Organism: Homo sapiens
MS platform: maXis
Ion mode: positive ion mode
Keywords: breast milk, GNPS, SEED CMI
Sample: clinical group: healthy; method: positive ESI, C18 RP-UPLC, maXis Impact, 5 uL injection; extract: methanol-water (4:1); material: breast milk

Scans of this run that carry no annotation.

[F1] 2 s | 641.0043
<peaks>
191.8745 : 331
260.9379 : 266
320.1682 : 233
366.3180 : 211
376.4052 : 230
490.7751 : 271
510.2437 : 219
533.9508 : 219
584.0284 : 285
602.0193 : 999
605.0485 : 230
622.0225 : 441
</peaks>

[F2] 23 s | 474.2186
<peaks>
86.0972 : 369
97.0283 : 22
103.0416 : 23
127.0383 : 62
132.0750 : 90
132.1017 : 999
133.1050 : 78
134.1073 : 24
138.0592 : 23
145.0479 : 142
163.0620 : 142
203.0527 : 24
221.0152 : 24
261.0233 : 26
</peaks>

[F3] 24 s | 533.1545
<peaks>
97.0283 : 29
127.0376 : 21
144.0266 : 22
146.0212 : 21
173.0266 : 22
182.0333 : 139
191.0378 : 277
192.0380 : 25
193.0364 : 23
200.0440 : 186
242.0544 : 33
251.0574 : 36
261.0278 : 83
263.0588 : 245
264.0589 : 20
272.0636 : 413
279.0403 : 99
281.0712 : 197
293.0645 : 25
321.0475 : 142
323.0794 : 31
332.0858 : 62
344.0835 : 117
353.0913 : 456
354.0910 : 22
362.0971 : 999
363.0586 : 33
363.0959 : 86
364.0913 : 24
381.0731 : 45
</peaks>

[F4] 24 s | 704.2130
<peaks>
145.0484 : 38
163.0595 : 111
204.0876 : 20
325.1120 : 43
353.0916 : 31
362.0965 : 238
365.1049 : 999
366.1096 : 61
</peaks>

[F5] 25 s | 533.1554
<peaks>
97.0275 : 42
127.0368 : 27
170.0314 : 30
182.0332 : 221
183.0385 : 30
191.0376 : 487
200.0441 : 301
209.0486 : 22
213.0109 : 22
219.0165 : 28
242.0527 : 31
251.0591 : 48
254.0579 : 22
261.0291 : 99
263.0598 : 347
272.0637 : 399
279.0396 : 125
281.0692 : 201
293.0752 : 21
302.0777 : 33
303.0363 : 22
321.0479 : 152
323.0786 : 22
332.0858 : 85
344.0818 : 115
353.0902 : 361
354.0966 : 21
362.0968 : 999
363.0663 : 40
363.1006 : 50
364.0971 : 39
381.0667 : 33
423.0816 : 26
</peaks>

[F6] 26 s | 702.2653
<peaks>
127.0391 : 41
145.0488 : 156
163.0603 : 424
164.0629 : 44
191.0369 : 26
263.0596 : 36
272.0645 : 69
281.0714 : 47
325.1119 : 241
326.1164 : 25
343.1250 : 85
344.0809 : 26
353.0910 : 128
360.1488 : 20
362.0967 : 999
363.0983 : 60
365.1056 : 171
</peaks>

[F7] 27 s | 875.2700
<peaks>
353.0915 : 48
362.0963 : 999
363.0976 : 91
533.1537 : 125
533.6566 : 60
534.1586 : 30
</peaks>

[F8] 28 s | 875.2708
<peaks>
353.0927 : 50
362.0963 : 999
363.1000 : 105
533.1572 : 136
533.6561 : 41
</peaks>

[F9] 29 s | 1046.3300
<peaks>
145.0476 : 23
163.0598 : 65
325.1114 : 63
343.1201 : 60
360.1485 : 25
362.0958 : 999
363.0990 : 136
365.1047 : 195
366.1088 : 22
366.1342 : 24
533.1564 : 449
533.6552 : 144
534.1527 : 47
</peaks>

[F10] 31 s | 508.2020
<peaks>
97.0282 : 25
103.0547 : 44
120.0803 : 999
121.0847 : 58
131.0480 : 38
149.0576 : 54
163.0620 : 30
166.0856 : 533
167.0908 : 36
261.0281 : 31
264.0632 : 23
365.1037 : 86
</peaks>

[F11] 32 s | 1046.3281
<peaks>
163.0598 : 58
204.0880 : 25
325.1124 : 99
343.1222 : 72
362.0963 : 999
363.0973 : 67
364.0963 : 44
365.1059 : 203
366.1397 : 41
533.1541 : 384
533.6577 : 124
534.1614 : 61
</peaks>

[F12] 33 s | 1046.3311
<peaks>
163.0595 : 29
325.1129 : 72
343.1235 : 76
362.0964 : 999
363.1004 : 74
365.1029 : 250
366.1425 : 35
533.1559 : 407
533.6565 : 220
534.1556 : 63
534.6571 : 45
</peaks>

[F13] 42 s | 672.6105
<peaks>
91.0345 : 61
182.0330 : 60
191.0404 : 301
200.0414 : 113
209.0551 : 117
248.0093 : 56
261.0425 : 70
272.0664 : 205
279.0400 : 89
281.0686 : 171
321.0529 : 280
323.0853 : 94
329.0358 : 71
332.2187 : 52
333.0472 : 63
344.0848 : 84
351.0099 : 58
353.0449 : 67
353.0893 : 222
359.0037 : 66
362.0970 : 999
363.0538 : 73
365.1089 : 90
370.9080 : 52
376.0112 : 76
380.4335 : 54
406.0314 : 64
508.0411 : 54
509.9192 : 56
552.1227 : 84
622.0273 : 89
</peaks>

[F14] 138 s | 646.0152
<peaks>
238.9803 : 50
262.9804 : 51
396.4172 : 66
424.9572 : 51
465.1049 : 47
481.8437 : 50
484.5072 : 106
602.0269 : 75
622.0300 : 69
644.0096 : 999
646.0206 : 64
</peaks>

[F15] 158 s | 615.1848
<peaks>
131.0082 : 56
186.0330 : 61
226.0264 : 67
234.9736 : 60
247.0923 : 73
279.0938 : 60
297.6764 : 64
301.0701 : 275
302.0739 : 89
306.0007 : 59
311.1944 : 56
317.9933 : 68
323.0530 : 107
337.1066 : 999
337.2274 : 56
338.1073 : 391
340.1355 : 58
357.9617 : 59
371.0731 : 70
372.3452 : 69
391.9688 : 70
403.1850 : 58
404.9482 : 58
431.0013 : 66
443.0021 : 64
457.9689 : 73
493.0431 : 63
502.5000 : 80
516.0165 : 69
534.0359 : 78
539.0887 : 69
541.5053 : 80
544.4587 : 68
572.9940 : 60
573.1758 : 67
601.3259 : 74
</peaks>

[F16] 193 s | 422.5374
<peaks>
100.9756 : 301
112.9901 : 288
131.0002 : 999
134.9975 : 201
149.0120 : 209
167.0210 : 572
231.8862 : 324
264.9405 : 209
283.0618 : 268
295.0239 : 276
312.0196 : 314
316.1132 : 255
316.8773 : 252
317.0233 : 232
318.9173 : 240
393.9702 : 209
397.9143 : 260
413.9796 : 245
417.9858 : 229
</peaks>

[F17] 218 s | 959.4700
<peaks>
143.1163 : 54
171.0823 : 23
183.1492 : 193
184.1535 : 45
189.1213 : 96
211.1439 : 204
212.1481 : 54
286.1752 : 999
287.1785 : 179
288.1791 : 54
385.2415 : 27
529.2976 : 22
718.0755 : 20
787.8620 : 59
810.1587 : 36
830.3976 : 31
830.8851 : 27
858.3959 : 89
858.6633 : 47
858.9026 : 32
887.6708 : 32
888.1766 : 27
956.0863 : 26
</peaks>

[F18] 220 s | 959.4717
<peaks>
143.1131 : 76
183.1457 : 314
184.1523 : 111
211.1457 : 230
212.1440 : 101
240.0962 : 52
286.1773 : 999
287.1800 : 173
288.1799 : 58
353.1934 : 48
385.2429 : 70
403.1943 : 49
428.1751 : 52
429.2249 : 57
490.3754 : 53
500.2951 : 48
519.8996 : 53
641.6966 : 50
673.2886 : 52
707.8651 : 52
725.8089 : 75
751.7266 : 49
774.8605 : 49
779.8666 : 53
797.4405 : 51
798.4261 : 48
801.3818 : 56
812.0309 : 71
813.5504 : 54
817.0170 : 52
826.8760 : 78
844.6761 : 64
858.4202 : 63
858.9105 : 171
863.8947 : 53
948.7584 : 48
</peaks>

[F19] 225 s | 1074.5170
<peaks>
86.0960 : 59
161.0943 : 56
171.0772 : 70
183.1472 : 267
189.1208 : 100
211.1415 : 252
233.0734 : 89
240.0933 : 48
248.1550 : 66
286.1755 : 999
287.1758 : 295
385.2372 : 64
387.2444 : 47
412.1429 : 47
454.7754 : 52
466.1280 : 48
638.8406 : 54
643.8399 : 52
644.0007 : 67
650.7800 : 50
664.8159 : 49
686.4255 : 63
715.8106 : 47
748.3177 : 49
751.6360 : 54
769.6594 : 70
840.3713 : 56
845.3983 : 58
846.0363 : 110
903.4170 : 62
936.7676 : 60
940.7665 : 49
941.3306 : 82
946.1325 : 55
946.7567 : 59
979.8112 : 65
</peaks>

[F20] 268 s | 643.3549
<peaks>
132.0815 : 320
159.0211 : 432
169.1301 : 293
189.0350 : 310
226.1195 : 297
242.7838 : 264
259.9285 : 323
264.0725 : 254
288.9856 : 313
299.9994 : 356
309.9567 : 326
337.9559 : 369
369.2484 : 274
370.2009 : 280
380.8624 : 392
393.9793 : 429
394.8394 : 277
421.9329 : 297
433.2117 : 290
434.8749 : 260
449.3482 : 280
466.9424 : 277
467.2054 : 264
478.8334 : 382
482.8336 : 297
485.9657 : 320
487.0254 : 257
508.2397 : 270
517.9612 : 330
525.8765 : 373
542.0031 : 346
582.6688 : 323
600.9670 : 373
602.0272 : 999
603.0113 : 597
622.0357 : 382
</peaks>

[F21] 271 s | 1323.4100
<peaks>
169.1284 : 165
180.1481 : 74
197.1348 : 111
213.0707 : 74
278.1915 : 115
296.1991 : 117
320.2334 : 87
325.1865 : 177
326.2002 : 75
396.2215 : 74
412.2538 : 77
415.2929 : 100
424.2579 : 252
427.2576 : 74
467.2951 : 112
485.2244 : 107
495.3008 : 153
496.2925 : 115
509.3029 : 168
577.3017 : 111
608.3795 : 241
609.3854 : 76
622.3869 : 115
721.4579 : 151
862.4587 : 120
863.4897 : 134
956.0970 : 88
1035.8268 : 77
1042.2290 : 114
1143.6542 : 144
1144.6848 : 95
1169.6436 : 77
1212.1980 : 74
1244.5753 : 79
1284.1354 : 76
1323.4207 : 999
</peaks>

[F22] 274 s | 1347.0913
<peaks>
169.1347 : 392
171.1138 : 157
197.1262 : 294
200.0992 : 144
268.1687 : 244
325.1872 : 999
396.2222 : 882
397.2242 : 153
398.2387 : 162
495.2847 : 236
509.3100 : 555
510.3102 : 224
566.3337 : 304
567.3276 : 246
580.3442 : 161
622.3923 : 344
623.3969 : 174
679.4150 : 472
680.4091 : 190
735.4838 : 179
784.9455 : 177
785.4524 : 246
792.4982 : 283
793.5064 : 161
862.4714 : 307
905.5889 : 288
1143.6589 : 271
1144.6687 : 147
1145.6627 : 135
1154.6311 : 221
1155.1191 : 181
1289.7122 : 147
1290.0596 : 186
1290.4006 : 297
1290.7285 : 160
1347.0957 : 544
</peaks>

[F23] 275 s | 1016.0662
<peaks>
136.0753 : 196
143.1197 : 191
169.1326 : 874
171.1143 : 141
183.1523 : 199
197.1295 : 517
205.1178 : 267
211.1429 : 262
230.1102 : 303
268.1648 : 173
280.1667 : 271
282.1828 : 233
325.1880 : 999
326.1867 : 271
334.1859 : 168
365.7125 : 200
396.2229 : 855
416.2608 : 143
456.7824 : 141
509.3068 : 739
572.3275 : 554
572.8243 : 308
580.3390 : 148
598.3135 : 171
622.4057 : 234
623.4053 : 196
630.3720 : 182
666.3610 : 282
729.4058 : 157
862.4707 : 387
863.4799 : 269
933.5071 : 243
934.5118 : 142
973.2786 : 165
973.5304 : 244
973.7850 : 173
</peaks>

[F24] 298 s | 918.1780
<peaks>
110.0715 : 203
129.1021 : 258
169.1333 : 146
183.1482 : 520
197.1265 : 143
198.1238 : 370
200.1405 : 230
205.1177 : 110
211.1436 : 461
226.1180 : 999
226.1566 : 144
227.1202 : 161
280.1695 : 127
309.1548 : 137
323.1728 : 220
325.1842 : 115
327.1654 : 146
339.2045 : 146
354.1771 : 218
396.2219 : 110
408.2628 : 117
436.2513 : 226
453.2434 : 177
470.2406 : 156
507.2231 : 148
511.2895 : 110
565.3108 : 106
572.3237 : 108
606.3517 : 105
624.3757 : 263
697.3736 : 137
729.4137 : 148
729.7491 : 179
785.4570 : 112
862.4737 : 113
905.4908 : 105
</peaks>

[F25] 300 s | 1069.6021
<peaks>
183.1487 : 579
198.1237 : 191
211.1437 : 438
226.1183 : 999
226.1539 : 121
227.1204 : 137
242.1492 : 130
280.1639 : 130
309.1547 : 127
323.1696 : 274
327.1668 : 249
339.2016 : 154
354.1769 : 233
426.2341 : 126
436.2551 : 369
453.2395 : 164
470.2430 : 127
507.2190 : 153
511.2874 : 261
533.3087 : 176
552.3125 : 122
572.3284 : 173
575.3328 : 116
598.3022 : 252
624.3697 : 273
640.3763 : 306
640.8771 : 237
641.3757 : 144
697.3704 : 225
753.4478 : 148
784.9498 : 159
862.4711 : 209
893.4983 : 117
946.5358 : 141
1059.6188 : 205
1060.6093 : 123
</peaks>

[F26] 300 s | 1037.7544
<peaks>
86.0976 : 123
110.0713 : 165
115.0877 : 119
129.1006 : 85
136.0765 : 151
169.1314 : 106
183.1499 : 357
198.1236 : 173
209.0929 : 89
211.1441 : 337
217.1344 : 100
226.1186 : 999
226.1579 : 104
227.1014 : 84
323.1708 : 141
327.1687 : 106
340.1649 : 93
340.1998 : 88
344.1979 : 93
354.1752 : 160
408.2545 : 88
422.2452 : 96
436.2546 : 277
448.2315 : 130
452.2879 : 104
453.2467 : 178
454.2407 : 90
465.2096 : 85
473.2427 : 112
511.2872 : 150
624.3657 : 188
640.3785 : 86
697.3685 : 100
862.4719 : 112
873.1658 : 90
946.5415 : 94
</peaks>

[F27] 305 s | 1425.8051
<peaks>
183.1476 : 417
198.1211 : 171
211.1424 : 363
226.1185 : 999
227.1231 : 149
323.1716 : 309
327.1660 : 225
342.1856 : 136
408.2606 : 206
436.2559 : 899
437.2585 : 259
440.2483 : 178
470.2417 : 190
484.7859 : 148
511.2855 : 322
598.3067 : 268
624.3725 : 328
640.3799 : 266
640.8754 : 169
697.3682 : 209
893.4929 : 119
894.4879 : 124
946.5383 : 129
1015.8257 : 124
1016.0765 : 216
1016.3247 : 145
1016.5673 : 137
1059.6133 : 237
1189.9076 : 155
1190.1682 : 258
1190.4124 : 324
1190.6698 : 205
1190.9126 : 121
1354.1173 : 118
1354.4382 : 196
1354.7799 : 161
</peaks>

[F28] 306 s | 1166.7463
<peaks>
110.0714 : 160
183.1476 : 613
198.1249 : 307
211.1437 : 647
226.1179 : 999
226.1541 : 238
257.1266 : 170
309.1542 : 164
323.1711 : 323
327.1663 : 317
339.2016 : 189
342.1860 : 175
354.1780 : 276
408.2585 : 212
426.2372 : 206
436.2561 : 827
440.2492 : 185
452.2833 : 165
470.2422 : 271
507.2254 : 173
511.2864 : 238
598.3000 : 333
624.3672 : 348
631.3754 : 153
640.3766 : 392
640.8850 : 191
697.3684 : 171
753.4407 : 238
893.4899 : 209
946.5374 : 208
1015.8257 : 152
1016.0743 : 227
1016.3293 : 155
1059.6198 : 360
1143.6482 : 321
1144.6532 : 190
</peaks>

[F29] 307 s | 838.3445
<peaks>
86.0966 : 106
104.0551 : 109
129.1009 : 158
136.0739 : 130
169.1368 : 120
183.1487 : 308
185.1638 : 152
198.1198 : 197
209.0916 : 114
211.1437 : 209
212.1454 : 295
217.1367 : 141
226.1198 : 999
226.1526 : 200
227.1013 : 153
227.1159 : 156
233.1300 : 115
234.1270 : 140
243.1378 : 113
245.1328 : 144
261.1229 : 172
323.1739 : 168
339.1956 : 175
340.1641 : 133
340.1815 : 140
354.1781 : 195
408.2521 : 111
410.2420 : 123
436.2556 : 112
453.2458 : 113
511.2850 : 156
566.3289 : 127
624.3709 : 148
697.3730 : 112
777.4310 : 111
817.1470 : 123
</peaks>

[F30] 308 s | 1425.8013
<peaks>
101.0704 : 110
183.1488 : 292
198.1238 : 131
211.1434 : 214
226.1180 : 999
257.1252 : 105
309.1534 : 123
323.1693 : 244
324.1753 : 121
327.1634 : 219
339.2009 : 119
356.1873 : 126
388.1606 : 113
408.2625 : 215
436.2548 : 854
437.2530 : 120
440.2500 : 180
470.2403 : 213
493.2787 : 181
511.2868 : 253
581.2827 : 112
598.3049 : 277
624.3748 : 267
631.3708 : 123
640.3766 : 220
640.8841 : 120
697.3759 : 161
721.4241 : 122
881.5360 : 127
894.0126 : 100
1059.6216 : 167
1060.6263 : 113
1165.6423 : 118
1190.1663 : 206
1190.6682 : 197
1312.1023 : 116
</peaks>

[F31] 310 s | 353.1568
<peaks>
125.0572 : 55
131.0047 : 43
151.0455 : 50
152.9627 : 48
166.9849 : 48
176.9477 : 50
177.9405 : 75
186.9838 : 45
237.0987 : 42
245.0646 : 51
254.9087 : 39
258.9527 : 48
262.0732 : 42
265.9873 : 69
277.0652 : 44
289.0163 : 49
303.2146 : 41
316.8770 : 43
323.9766 : 54
353.1561 : 999
</peaks>

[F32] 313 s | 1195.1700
<peaks>
110.0723 : 134
183.1481 : 525
185.0920 : 135
197.1283 : 152
198.1233 : 121
211.1436 : 461
226.1187 : 999
226.1540 : 189
227.1209 : 157
268.1279 : 432
286.1383 : 497
309.1559 : 188
323.1704 : 260
327.1647 : 169
339.2033 : 141
354.1769 : 161
371.2300 : 215
381.2148 : 588
399.2243 : 344
408.2585 : 152
436.2555 : 432
470.2439 : 169
487.2706 : 127
507.2218 : 170
511.2877 : 219
572.3292 : 130
598.2996 : 193
624.3632 : 173
697.3734 : 149
784.9381 : 119
862.4744 : 137
1059.6107 : 176
1060.5938 : 151
1060.9221 : 126
1143.6500 : 290
1144.6541 : 165
</peaks>

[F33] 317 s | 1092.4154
<peaks>
101.0710 : 107
169.1334 : 151
183.1474 : 426
185.0915 : 183
211.1450 : 231
226.1191 : 999
227.1217 : 113
268.1263 : 293
268.1695 : 111
286.1370 : 405
327.1592 : 128
339.2071 : 110
342.1866 : 146
354.1757 : 155
371.2275 : 254
381.2117 : 302
382.2159 : 97
399.2237 : 146
422.2458 : 100
436.2617 : 169
470.2390 : 113
494.2670 : 105
507.2273 : 174
511.2847 : 140
529.3019 : 107
572.3278 : 188
583.3118 : 97
598.3043 : 151
615.3701 : 101
624.3721 : 268
698.3735 : 108
718.9271 : 98
862.4838 : 164
889.5358 : 99
1059.6039 : 95
1060.5992 : 128
</peaks>

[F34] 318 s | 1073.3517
<peaks>
115.0867 : 235
130.0641 : 122
183.1478 : 453
197.1287 : 214
205.1206 : 129
211.1442 : 433
212.1450 : 145
226.1156 : 999
226.1556 : 209
227.1251 : 154
228.1334 : 127
282.1823 : 170
298.1827 : 140
323.1681 : 328
327.1684 : 200
339.1988 : 266
343.1849 : 135
354.1790 : 275
365.2021 : 136
408.2617 : 151
410.2365 : 197
421.2778 : 143
436.2554 : 436
452.2864 : 184
453.2402 : 156
456.2592 : 139
507.2251 : 158
549.3134 : 144
598.3041 : 254
624.3724 : 183
640.3583 : 150
697.3691 : 164
713.3974 : 160
785.4457 : 148
1016.3400 : 141
1017.1163 : 133
</peaks>

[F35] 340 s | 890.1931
<peaks>
129.0984 : 55
150.0657 : 67
183.1234 : 63
198.1219 : 84
199.1272 : 55
212.1427 : 58
216.1024 : 55
226.1148 : 52
236.9895 : 51
269.1704 : 999
270.1774 : 156
309.1585 : 55
355.1885 : 48
391.9884 : 51
412.3621 : 51
419.7568 : 51
459.2876 : 49
470.2396 : 56
500.2491 : 50
513.7990 : 59
536.0910 : 66
561.3165 : 52
566.5538 : 50
578.3234 : 60
578.4636 : 57
599.4099 : 71
644.0054 : 665
645.0210 : 145
646.0176 : 68
702.9545 : 51
759.8951 : 47
777.4413 : 49
784.4279 : 64
788.4182 : 56
810.4008 : 54
873.5403 : 53
</peaks>

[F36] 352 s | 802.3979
<peaks>
82.9452 : 83
152.0701 : 98
167.0635 : 56
170.0611 : 75
178.9381 : 54
183.1547 : 64
197.1217 : 56
198.1261 : 66
205.0396 : 54
220.0372 : 256
226.1176 : 213
268.0681 : 87
294.0738 : 68
301.0133 : 57
337.2727 : 999
338.2764 : 341
339.2721 : 86
355.0632 : 57
355.1741 : 67
365.9751 : 57
430.1177 : 139
437.1913 : 80
437.2176 : 76
457.9754 : 64
466.1299 : 96
467.1362 : 79
538.2866 : 58
549.0141 : 56
556.2946 : 128
557.3138 : 68
581.9780 : 73
624.4201 : 67
653.1210 : 68
659.9947 : 66
711.0316 : 60
726.0316 : 56
</peaks>

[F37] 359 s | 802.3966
<peaks>
95.0875 : 59
140.0688 : 97
152.0684 : 124
170.0813 : 52
180.0180 : 57
189.0649 : 49
250.0385 : 76
268.0590 : 59
276.0547 : 80
337.2725 : 999
338.2715 : 181
339.2103 : 53
339.2860 : 141
343.9772 : 50
455.0285 : 51
478.2868 : 71
496.2868 : 59
515.0552 : 48
517.2069 : 60
538.2852 : 116
539.2897 : 56
556.3038 : 877
557.3058 : 166
558.3166 : 64
574.5057 : 55
586.3234 : 110
587.3209 : 114
604.3306 : 56
605.3382 : 80
625.0928 : 56
657.8320 : 47
665.4851 : 49
672.8876 : 48
742.9248 : 62
755.3796 : 49
802.3992 : 92
</peaks>

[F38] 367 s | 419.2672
<peaks>
211.1012 : 124
212.1027 : 29
229.1116 : 205
247.1210 : 614
248.1278 : 54
265.1309 : 999
266.1351 : 98
283.1423 : 113
419.2695 : 22
</peaks>

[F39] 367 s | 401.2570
<peaks>
133.9726 : 47
151.9795 : 22
178.9299 : 24
186.0766 : 21
211.0974 : 156
213.1303 : 32
229.1098 : 245
230.1116 : 64
247.1214 : 812
247.1640 : 51
248.1267 : 67
249.1513 : 110
250.1495 : 51
265.1315 : 999
266.1314 : 94
267.9475 : 23
270.1319 : 27
283.1404 : 215
310.1663 : 22
313.8954 : 21
327.1863 : 21
385.2852 : 25
</peaks>

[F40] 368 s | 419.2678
<peaks>
211.0975 : 144
229.1110 : 273
247.1200 : 587
248.1266 : 56
265.1307 : 999
266.1346 : 78
267.1303 : 29
283.1402 : 175
401.2574 : 44
419.2650 : 50
</peaks>
